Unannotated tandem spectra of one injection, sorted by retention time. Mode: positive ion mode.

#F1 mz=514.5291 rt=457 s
230.192|395; 231.193|82; 286.267|159; 287.269|102; 342.342|999;
343.344|188; 398.416|417; 399.424|187; 402.380|132; 514.527|185

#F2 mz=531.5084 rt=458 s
226.194|81; 243.732|100; 247.156|85; 279.266|96; 353.293|82;
357.274|120; 473.409|362; 475.420|108; 529.428|97; 531.509|999

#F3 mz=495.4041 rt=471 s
135.095|374; 139.107|361; 155.040|490; 185.121|838; 225.125|477;
283.249|412; 323.222|999; 376.283|406; 383.258|458; 495.406|954

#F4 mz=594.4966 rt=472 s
108.111|343; 340.287|438; 400.317|408; 414.802|384; 512.473|928;
517.431|390; 534.468|999; 535.454|821; 537.466|390; 594.497|485

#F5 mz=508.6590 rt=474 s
104.062|113; 104.132|266; 235.217|115; 287.151|117; 314.271|189;
399.373|126; 426.421|232; 427.418|182; 448.406|327; 508.660|999

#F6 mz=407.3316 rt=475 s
151.149|640; 200.254|510; 201.105|532; 210.190|684; 252.214|586;
289.270|532; 343.349|532; 367.285|999; 392.402|543; 405.383|640

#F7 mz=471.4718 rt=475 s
163.114|141; 164.114|133; 165.125|999; 181.158|380; 203.219|173;
225.134|153; 292.243|131; 325.310|195; 411.337|190; 471.476|178

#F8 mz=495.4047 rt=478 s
139.106|589; 165.092|437; 167.107|470; 183.107|544; 185.123|975;
207.110|428; 433.350|455; 435.368|562; 493.388|357; 495.409|999

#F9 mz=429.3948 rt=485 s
119.113|728; 139.110|520; 151.179|999; 167.147|978; 177.125|645;
182.116|541; 194.152|541; 195.146|468; 414.324|479; 429.397|645

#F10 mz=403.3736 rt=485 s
137.128|829; 144.126|519; 153.089|739; 154.090|839; 155.103|609;
161.096|539; 171.177|749; 217.162|569; 401.395|999; 403.374|529

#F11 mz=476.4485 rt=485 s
109.129|81; 121.128|128; 159.127|77; 221.199|74; 305.316|289;
343.272|999; 344.275|196; 361.284|178; 362.289|115; 376.332|168

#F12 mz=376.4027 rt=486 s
111.005|486; 118.950|495; 131.115|448; 149.113|458; 192.107|495;
219.234|504; 220.226|476; 225.184|486; 371.308|625; 376.403|999

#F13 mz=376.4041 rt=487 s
106.088|765; 110.134|623; 116.061|597; 121.127|610; 167.129|779;
171.074|623; 193.135|688; 227.081|947; 252.289|649; 376.404|999

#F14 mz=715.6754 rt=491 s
335.295|50; 336.295|20; 371.341|195; 372.346|55; 385.359|158;
386.361|40; 403.373|999; 404.377|221; 405.376|70; 406.385|24

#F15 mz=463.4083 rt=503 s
105.092|456; 141.025|461; 149.054|274; 199.140|259; 203.035|299;
210.260|325; 351.256|700; 431.412|421; 461.428|614; 463.409|999

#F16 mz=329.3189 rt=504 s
145.048|980; 149.161|829; 177.070|867; 181.086|905; 190.945|942;
191.226|829; 196.997|886; 212.189|905; 221.110|867; 247.203|999

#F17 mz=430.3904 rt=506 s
99.084|55; 193.063|68; 195.107|77; 220.179|65; 266.207|86;
318.238|654; 319.245|224; 427.436|92; 428.436|205; 430.391|999

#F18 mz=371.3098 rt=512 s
95.110|157; 119.039|154; 151.181|240; 157.137|169; 159.157|188;
162.114|154; 179.075|154; 251.150|160; 359.361|163; 371.307|999

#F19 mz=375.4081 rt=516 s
99.007|794; 111.070|698; 155.046|657; 157.052|767; 223.088|643;
237.225|643; 248.271|685; 305.292|630; 331.303|698; 375.405|999

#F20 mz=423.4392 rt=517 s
47.006|615; 111.013|527; 159.157|604; 208.118|691; 218.252|538;
238.745|538; 305.230|658; 315.295|637; 358.334|637; 423.437|999

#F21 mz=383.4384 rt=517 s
107.110|477; 109.124|999; 111.135|241; 125.131|271; 131.111|311;
135.082|246; 150.978|417; 165.164|261; 216.221|236; 236.120|246

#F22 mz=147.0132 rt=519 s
103.074|415; 104.032|305; 105.976|296; 121.987|220; 122.004|372;
123.987|237; 133.104|999; 134.110|279

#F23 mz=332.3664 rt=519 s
109.123|865; 119.119|826; 123.144|826; 132.117|865; 179.149|768;
186.094|999; 205.171|768; 227.252|845; 263.257|865; 264.145|730

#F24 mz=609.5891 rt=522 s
145.137|604; 147.147|781; 195.216|685; 215.226|838; 257.302|669;
262.200|862; 265.203|588; 290.204|926; 297.272|951; 308.216|999

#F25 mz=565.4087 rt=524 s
227.000|298; 274.213|212; 410.850|223; 452.381|212; 533.370|305;
562.533|212; 562.593|205; 562.986|226; 563.498|762; 565.410|999

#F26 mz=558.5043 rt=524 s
193.130|109; 226.998|109; 334.196|143; 385.362|75; 387.172|77;
428.339|77; 446.351|298; 447.354|184; 555.546|78; 558.501|999

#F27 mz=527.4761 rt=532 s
133.092|165; 167.107|239; 179.107|180; 183.106|247; 185.124|212;
207.112|412; 225.126|999; 226.130|287; 281.201|259; 524.719|180

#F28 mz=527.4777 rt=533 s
139.103|138; 161.095|305; 163.111|130; 179.109|310; 183.105|178;
185.120|221; 207.114|467; 225.124|999; 226.133|211; 281.203|123

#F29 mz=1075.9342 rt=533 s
437.473|42; 481.270|74; 546.495|111; 548.999|43; 549.466|999;
550.465|338; 551.476|191; 554.492|45; 564.506|53; 565.516|44

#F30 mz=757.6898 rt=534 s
117.118|409; 233.229|232; 253.121|217; 273.247|268; 302.215|171;
302.269|406; 359.814|175; 549.470|235; 755.738|196; 757.684|999

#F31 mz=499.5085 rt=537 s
96.110|60; 111.112|71; 159.001|118; 226.999|73; 391.298|155;
441.500|64; 466.336|85; 497.366|67; 497.462|65; 499.510|999

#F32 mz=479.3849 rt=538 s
95.104|785; 167.148|714; 179.111|866; 195.146|805; 197.159|826;
223.141|999; 249.200|795; 476.483|795; 477.420|724; 477.448|744

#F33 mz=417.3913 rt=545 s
123.069|777; 159.157|906; 161.165|796; 193.127|925; 209.046|814;
283.329|888; 291.213|888; 315.267|832; 329.315|999; 385.357|980

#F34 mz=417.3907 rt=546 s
110.134|662; 123.011|520; 145.129|459; 187.117|500; 285.212|489;
289.178|469; 319.206|489; 385.359|999; 415.294|469; 417.393|979

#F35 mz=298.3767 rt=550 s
128.134|881; 157.032|685; 157.055|901; 184.926|823; 185.920|920;
205.099|999; 211.170|685; 214.261|666; 228.270|862; 238.210|685

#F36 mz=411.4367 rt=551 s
113.027|357; 131.116|171; 139.105|182; 139.138|171; 147.151|264;
169.061|301; 177.165|178; 227.117|193; 349.271|171; 411.437|999

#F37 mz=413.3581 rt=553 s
187.149|235; 189.057|930; 189.132|999; 190.066|258; 190.134|366;
203.151|656; 243.192|375; 267.232|225; 301.205|787; 413.363|483

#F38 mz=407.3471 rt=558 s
113.024|297; 123.068|316; 131.078|361; 183.037|999; 188.185|316;
201.053|612; 317.284|354; 327.125|586; 331.220|438; 405.315|586

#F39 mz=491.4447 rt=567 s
193.121|100; 265.175|95; 289.280|122; 305.174|97; 379.291|221;
380.297|117; 489.398|182; 489.422|188; 489.504|177; 491.443|999

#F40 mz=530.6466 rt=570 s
161.089|172; 261.226|199; 353.437|219; 398.453|189; 409.866|186;
417.478|175; 419.358|230; 444.415|186; 473.411|213; 530.639|999

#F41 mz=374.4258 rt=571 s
130.097|200; 132.108|471; 134.126|180; 150.123|999; 151.126|348;
155.135|196; 177.178|196; 229.035|192; 263.240|228; 374.425|384

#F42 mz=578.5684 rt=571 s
218.984|25; 223.115|20; 342.272|23; 386.056|20; 460.555|22;
575.490|21; 575.547|39; 575.599|25; 576.578|34; 578.569|999

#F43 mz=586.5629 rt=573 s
149.091|288; 177.129|660; 181.090|456; 209.126|355; 211.107|612;
213.125|420; 225.127|461; 253.126|999; 285.196|293; 479.366|339

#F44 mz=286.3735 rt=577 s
123.106|833; 129.098|796; 154.105|647; 166.130|999; 179.083|684;
184.152|740; 185.159|666; 202.171|777; 226.176|740; 242.227|684

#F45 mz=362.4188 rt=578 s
93.098|666; 107.109|984; 120.117|753; 123.148|608; 127.138|608;
149.166|999; 159.001|956; 167.173|637; 193.202|637; 305.299|680

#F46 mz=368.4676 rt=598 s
87.065|389; 109.123|436; 144.170|999; 158.187|309; 172.206|301;
184.922|301; 195.126|380; 257.188|373; 303.263|452; 326.275|317

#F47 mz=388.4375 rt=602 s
91.074|999; 137.084|761; 147.034|730; 191.079|808; 191.106|682;
200.143|730; 247.229|666; 273.160|761; 328.264|698; 333.266|698

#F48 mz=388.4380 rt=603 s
130.118|943; 134.117|795; 178.087|795; 179.098|795; 245.134|981;
249.158|943; 251.176|814; 255.160|814; 271.213|999; 345.280|814

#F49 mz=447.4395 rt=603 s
98.123|257; 149.053|999; 150.053|332; 158.992|316; 189.013|276;
345.258|241; 445.329|347; 445.375|221; 445.415|557; 445.451|671

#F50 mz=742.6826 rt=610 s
123.071|213; 226.999|422; 291.983|237; 295.215|292; 494.667|975;
551.446|253; 639.919|209; 644.544|213; 739.678|249; 742.681|999

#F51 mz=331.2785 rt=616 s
86.887|142; 103.072|131; 123.143|117; 124.106|95; 149.130|109;
156.120|103; 255.174|117; 268.316|106; 329.261|101; 331.279|999

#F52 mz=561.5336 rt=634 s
167.070|111; 241.063|100; 284.349|137; 337.227|281; 420.730|98;
449.377|999; 450.382|256; 501.558|109; 558.660|127; 559.614|297

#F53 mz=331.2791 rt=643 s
114.120|726; 123.075|999; 123.146|726; 170.017|708; 191.191|726;
205.092|708; 243.178|690; 251.161|835; 275.233|672; 329.283|781

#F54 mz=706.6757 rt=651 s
73.938|91; 122.122|293; 244.220|105; 305.348|88; 316.261|101;
549.516|86; 594.527|171; 604.569|89; 703.673|89; 706.676|999

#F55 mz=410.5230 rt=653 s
116.078|219; 123.141|250; 139.145|212; 158.184|999; 160.188|487;
161.129|231; 172.202|450; 242.292|256; 267.182|287; 284.345|250

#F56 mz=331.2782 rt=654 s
107.095|128; 114.122|105; 119.111|131; 124.071|89; 154.098|107;
177.127|110; 204.148|144; 257.191|141; 328.710|131; 331.279|999

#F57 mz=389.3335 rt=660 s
125.079|67; 134.130|74; 137.085|66; 177.132|67; 205.130|73;
208.111|66; 239.897|66; 346.154|71; 387.330|106; 389.339|999

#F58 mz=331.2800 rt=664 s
110.123|566; 150.122|530; 163.137|481; 179.995|469; 226.826|518;
240.233|530; 273.211|518; 301.187|518; 314.238|578; 329.249|999

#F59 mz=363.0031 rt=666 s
123.061|333; 158.989|582; 226.988|374; 227.999|141; 249.149|165;
249.224|141; 361.264|552; 361.277|450; 361.290|544; 361.332|999

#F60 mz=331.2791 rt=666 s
91.067|982; 140.981|672; 153.136|689; 157.053|637; 215.156|930;
265.150|655; 273.197|999; 275.202|861; 329.255|810; 329.285|637

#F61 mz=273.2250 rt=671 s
91.071|468; 106.091|364; 107.107|999; 108.110|427; 123.138|427;
161.173|593; 184.151|406; 185.160|458; 202.200|416; 259.249|385

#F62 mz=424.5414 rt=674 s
121.082|288; 172.201|999; 173.205|688; 181.148|270; 229.275|276;
257.995|288; 277.222|323; 302.365|329; 305.255|288; 422.514|429

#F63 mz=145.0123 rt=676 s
103.973|944; 104.971|483; 105.974|812; 121.088|307; 121.986|900;
123.990|724; 125.993|395; 131.983|812; 132.161|220; 133.984|999

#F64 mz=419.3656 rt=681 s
219.176|187; 232.149|187; 263.264|191; 297.267|205; 416.511|466;
417.331|265; 417.384|230; 417.413|275; 417.508|611; 419.365|999

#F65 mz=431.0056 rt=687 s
99.111|240; 133.017|240; 159.000|999; 290.128|231; 293.018|287;
319.261|319; 358.360|227; 373.314|310; 375.289|282; 429.373|273

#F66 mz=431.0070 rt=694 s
158.997|571; 227.002|999; 228.014|145; 245.215|103; 295.003|137;
305.274|109; 428.303|101; 429.311|161; 429.352|161; 429.438|129

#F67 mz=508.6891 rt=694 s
151.187|96; 181.122|88; 226.999|92; 269.117|115; 293.202|96;
351.405|96; 371.242|111; 505.443|120; 506.445|117; 508.694|999

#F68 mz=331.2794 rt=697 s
149.171|161; 177.159|90; 181.123|109; 252.823|125; 259.193|138;
263.204|135; 265.223|103; 266.005|93; 308.853|141; 331.277|999

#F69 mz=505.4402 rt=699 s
205.093|136; 207.191|145; 405.345|152; 417.387|126; 430.461|138;
457.378|147; 469.383|145; 503.418|250; 503.520|295; 505.440|999

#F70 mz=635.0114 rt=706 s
164.120|86; 227.002|999; 255.223|94; 287.085|99; 325.250|92;
515.598|119; 567.619|112; 573.603|97; 631.635|223; 632.639|274

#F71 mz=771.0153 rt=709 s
158.999|206; 226.996|999; 294.996|267; 362.997|848; 430.998|332;
432.011|186; 498.995|151; 522.700|259; 767.775|219; 768.788|146

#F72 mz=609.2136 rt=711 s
139.181|388; 203.064|380; 226.995|858; 243.727|410; 431.009|589;
447.932|425; 606.522|910; 607.484|537; 607.670|410; 609.217|999

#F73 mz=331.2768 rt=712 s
97.084|619; 165.125|759; 176.119|679; 178.132|739; 217.170|999;
263.182|779; 289.243|699; 289.311|639; 301.157|699; 329.261|619

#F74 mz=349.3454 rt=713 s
122.098|283; 123.071|283; 123.104|584; 133.129|379; 179.182|999;
181.179|271; 289.165|307; 294.238|265; 303.272|277; 347.306|536

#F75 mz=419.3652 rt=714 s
142.085|130; 235.146|127; 251.181|137; 317.273|137; 374.380|132;
403.322|145; 417.300|189; 417.354|309; 417.409|145; 419.359|999

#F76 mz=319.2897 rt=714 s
124.106|347; 181.133|408; 185.014|377; 207.141|449; 245.190|398;
257.129|398; 261.205|999; 289.221|520; 300.303|357; 317.262|377

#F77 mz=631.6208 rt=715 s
158.993|214; 226.995|999; 349.319|120; 362.999|120; 543.619|124;
563.503|113; 628.679|124; 629.607|216; 629.669|130; 631.613|567

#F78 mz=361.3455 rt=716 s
90.994|597; 161.087|528; 191.193|482; 226.996|597; 239.142|620;
313.265|528; 317.249|482; 319.287|540; 359.323|620; 361.342|999

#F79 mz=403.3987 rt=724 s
123.062|749; 123.100|618; 213.140|892; 215.030|547; 332.289|559;
335.282|618; 338.222|606; 347.209|606; 401.328|939; 401.374|999

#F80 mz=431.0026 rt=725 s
158.990|999; 226.991|934; 227.992|102; 228.992|124; 343.204|89;
371.286|76; 415.322|76; 428.310|110; 429.352|220; 429.406|255

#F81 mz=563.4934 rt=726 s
158.989|259; 207.173|100; 226.989|999; 280.175|159; 294.996|115;
501.476|122; 515.407|122; 560.589|149; 561.420|211; 561.473|316

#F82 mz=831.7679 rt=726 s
226.987|999; 360.669|434; 362.994|956; 410.254|384; 420.956|442;
435.315|391; 478.411|369; 522.693|890; 523.697|377; 724.797|391

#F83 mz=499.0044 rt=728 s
135.140|242; 143.112|166; 155.132|158; 158.993|999; 213.119|161;
226.993|765; 258.326|275; 279.899|146; 495.663|432; 497.420|231

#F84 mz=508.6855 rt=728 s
160.009|457; 172.142|411; 239.085|465; 252.316|411; 277.195|411;
435.335|441; 437.351|418; 492.676|418; 505.421|983; 506.423|999

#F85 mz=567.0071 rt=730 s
158.993|284; 226.994|999; 284.353|95; 299.245|138; 456.464|144;
510.656|121; 520.684|201; 522.653|97; 565.396|98; 565.472|147

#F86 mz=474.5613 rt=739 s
135.029|594; 137.123|509; 181.123|565; 237.176|537; 303.261|556;
377.284|631; 387.403|999; 415.413|726; 441.383|556; 471.455|509

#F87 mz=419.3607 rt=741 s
193.174|318; 199.151|259; 217.092|250; 233.172|397; 275.224|250;
359.328|294; 361.326|362; 417.357|701; 417.395|999; 417.438|480

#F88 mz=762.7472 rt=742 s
158.996|111; 226.999|238; 362.997|89; 366.302|131; 420.962|120;
522.701|359; 522.769|94; 523.715|164; 760.685|101; 762.743|999

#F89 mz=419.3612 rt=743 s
107.067|340; 158.990|354; 171.097|472; 288.961|423; 293.191|645;
313.272|375; 401.356|375; 417.320|354; 417.364|999; 417.433|430

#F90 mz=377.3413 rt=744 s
131.982|368; 149.159|319; 173.053|333; 208.180|333; 235.169|548;
263.207|319; 321.259|472; 335.255|333; 360.314|375; 375.316|999

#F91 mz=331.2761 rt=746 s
74.992|903; 120.073|807; 192.212|749; 198.168|999; 217.161|999;
219.145|999; 232.253|749; 273.214|749; 306.098|807; 329.257|864

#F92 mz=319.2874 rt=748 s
123.112|602; 137.125|525; 153.981|538; 189.078|564; 204.178|538;
219.100|551; 222.172|538; 251.914|615; 317.210|538; 317.265|999

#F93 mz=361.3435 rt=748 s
151.173|384; 155.094|384; 158.994|999; 191.021|418; 203.141|350;
226.997|785; 275.237|341; 287.224|359; 303.245|393; 359.286|410

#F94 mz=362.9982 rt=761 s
158.991|594; 212.956|257; 223.110|213; 249.157|201; 277.188|209;
303.240|253; 321.985|197; 360.315|205; 361.297|802; 361.333|999

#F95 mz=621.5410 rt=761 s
158.993|648; 216.960|612; 226.990|945; 421.242|504; 520.365|531;
520.677|999; 619.469|801; 619.510|666; 619.566|693; 619.626|828

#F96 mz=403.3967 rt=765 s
213.150|388; 219.149|418; 247.106|350; 275.262|447; 283.325|649;
321.300|380; 345.304|410; 348.271|380; 401.374|589; 403.394|999

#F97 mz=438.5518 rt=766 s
172.146|264; 186.219|999; 205.051|339; 209.161|264; 219.058|253;
223.135|264; 242.292|264; 371.231|379; 372.238|551; 379.257|310

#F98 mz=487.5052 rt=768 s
123.104|335; 149.166|348; 226.996|411; 343.337|341; 402.378|341;
431.439|443; 459.296|335; 485.438|569; 485.488|417; 487.506|999

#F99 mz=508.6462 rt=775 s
165.146|383; 256.311|311; 257.316|311; 439.311|357; 505.436|707;
505.533|396; 505.616|357; 506.436|999; 506.493|473; 506.614|350

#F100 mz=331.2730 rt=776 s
123.992|836; 130.012|877; 189.062|856; 191.115|755; 219.148|877;
259.270|999; 263.177|714; 273.232|755; 303.310|755; 329.271|938

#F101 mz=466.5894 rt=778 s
125.983|442; 137.091|442; 172.105|495; 214.258|999; 236.092|504;
365.348|477; 424.360|495; 463.393|530; 464.404|548; 464.710|521

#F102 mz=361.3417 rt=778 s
104.995|475; 105.093|375; 158.998|999; 167.852|366; 197.161|408;
243.172|375; 273.133|400; 301.286|366; 359.252|391; 359.290|708

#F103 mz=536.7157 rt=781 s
121.126|588; 195.141|621; 209.120|610; 227.023|633; 251.256|633;
256.315|721; 291.284|610; 492.654|766; 495.359|999; 534.660|799

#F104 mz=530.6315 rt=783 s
148.149|119; 158.997|319; 193.119|144; 216.958|165; 226.992|286;
233.161|156; 429.354|119; 473.518|125; 488.574|277; 530.631|999

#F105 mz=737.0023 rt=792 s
227.002|999; 235.114|298; 235.218|363; 253.126|590; 255.120|324;
271.141|934; 271.173|305; 326.970|311; 496.461|305; 653.434|298

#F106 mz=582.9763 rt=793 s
106.974|614; 139.045|364; 158.997|985; 174.973|535; 199.013|400;
227.003|999; 237.142|385; 242.980|814; 449.348|385; 493.396|400

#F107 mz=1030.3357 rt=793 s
158.993|65; 176.974|85; 227.996|62; 242.970|98; 363.001|70;
433.389|71; 522.698|999; 523.699|652; 524.710|196; 746.946|98

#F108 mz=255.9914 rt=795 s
158.960|828; 161.028|294; 170.959|427; 176.963|486; 179.022|305;
186.958|999; 204.971|374; 214.959|625; 232.972|673; 235.007|449

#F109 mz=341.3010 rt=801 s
120.112|340; 165.120|360; 214.954|346; 240.280|999; 251.944|360;
260.133|340; 287.971|360; 316.838|326; 320.049|320; 339.277|373

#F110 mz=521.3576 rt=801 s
121.122|516; 150.975|483; 262.917|580; 306.214|526; 309.203|580;
340.055|526; 368.947|559; 378.653|591; 436.918|537; 519.432|999

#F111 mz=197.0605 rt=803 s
48.925|434; 96.100|444; 112.981|504; 116.952|525; 117.004|464;
120.975|999; 138.979|525; 158.966|535; 160.985|535; 171.110|484

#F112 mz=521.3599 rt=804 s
205.090|643; 253.159|999; 392.153|602; 422.338|684; 423.946|643;
461.913|671; 463.905|602; 473.263|575; 478.369|575; 513.087|561

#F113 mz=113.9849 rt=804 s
50.345|94; 95.106|999

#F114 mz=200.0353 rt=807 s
50.910|516; 86.020|375; 96.955|674; 112.111|408; 114.970|425;
116.999|383; 134.969|375; 140.987|624; 157.000|999; 175.020|400

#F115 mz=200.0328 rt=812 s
107.008|594; 116.997|923; 120.973|696; 138.976|999; 144.932|683;
157.005|594; 157.991|594; 175.006|759; 175.998|569; 177.016|531

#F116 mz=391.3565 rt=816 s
110.996|640; 129.114|423; 149.053|999; 185.109|532; 212.850|456;
227.903|662; 241.960|532; 314.908|434; 316.962|467; 389.340|652

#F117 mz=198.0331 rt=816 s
107.011|509; 120.974|999; 121.989|480; 138.980|960; 139.006|547;
140.977|471; 148.974|461; 158.985|634; 165.000|471; 175.003|989

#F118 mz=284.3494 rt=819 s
92.927|494; 119.104|559; 176.934|505; 182.126|537; 193.952|580;
201.986|494; 216.982|999; 226.979|473; 235.001|505; 238.920|548

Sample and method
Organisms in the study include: Acropora, Porites
MS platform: maXis
Transect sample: B
Extract: 70% methanol
Setting: Vostok island
Method: maXis qTOF positive mode
Material: coral or algae tissue disc
Data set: Southern Line Islands Coral Interactions metabolome
Repository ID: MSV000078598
